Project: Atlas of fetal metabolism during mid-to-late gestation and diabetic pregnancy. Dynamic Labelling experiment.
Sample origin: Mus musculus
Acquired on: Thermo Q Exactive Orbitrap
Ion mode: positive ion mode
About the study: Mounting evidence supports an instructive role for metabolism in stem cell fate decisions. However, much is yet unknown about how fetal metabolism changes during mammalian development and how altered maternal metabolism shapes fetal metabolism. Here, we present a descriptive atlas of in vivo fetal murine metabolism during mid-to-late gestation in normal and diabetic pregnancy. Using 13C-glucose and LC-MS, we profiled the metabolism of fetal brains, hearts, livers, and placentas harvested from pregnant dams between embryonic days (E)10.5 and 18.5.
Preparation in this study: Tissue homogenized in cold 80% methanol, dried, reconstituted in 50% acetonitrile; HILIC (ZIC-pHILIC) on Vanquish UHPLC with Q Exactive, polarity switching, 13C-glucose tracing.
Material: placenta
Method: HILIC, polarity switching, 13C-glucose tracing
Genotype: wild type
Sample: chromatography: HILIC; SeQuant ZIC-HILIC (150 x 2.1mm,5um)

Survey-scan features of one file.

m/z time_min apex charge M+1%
190.156 11.78 1.8e4 - -
144.138 11.78 1.1e4 - -
184.888 11.78 8.2e3 - -
116.098 11.78 4.7e3 - -
240.170 11.78 4.5e3 - -
218.936 11.78 4.2e3 - -
292.034 11.78 3.5e3 - -
203.052 11.78 3.2e3 - -
212.060 11.78 3.1e3 - -
209.128 11.78 2.7e3 - -
236.080 11.78 2.7e3 - -
133.086 11.78 2.7e3 - -
96.045 11.78 2.6e3 - -
169.097 11.78 2.6e3 - -
271.225 11.78 2.4e3 - -
136.112 11.78 2.3e3 - -
112.108 11.84 1.1e4 - -
375.935 11.84 4.6e3 - -
246.921 11.84 4.1e3 - -
128.082 11.84 3.6e3 - -
332.184 11.84 3.3e3 - -
165.090 11.84 2.8e3 - -
162.906 11.84 2.7e3 - -
120.055 11.84 2.4e3 - -
232.039 11.84 2.2e3 - -
167.142 11.84 2.2e3 - -
278.902 11.89 4.7e3 - -
224.880 11.89 4.4e3 - -
406.220 11.89 2.8e3 - -
188.128 11.89 2.6e3 - -
304.898 11.95 8.4e3 - -
113.109 11.95 5.7e3 - -
304.880 11.95 2.5e3 - -
88.112 12.00 1.9e4 - -
318.899 12.00 3.5e3 - -
264.888 12.06 5.5e3 - -
322.909 12.06 4.4e3 - -
366.872 12.06 4.3e3 - -
218.149 12.06 2.8e3 - -
487.211 12.12 4.0e4 1 19
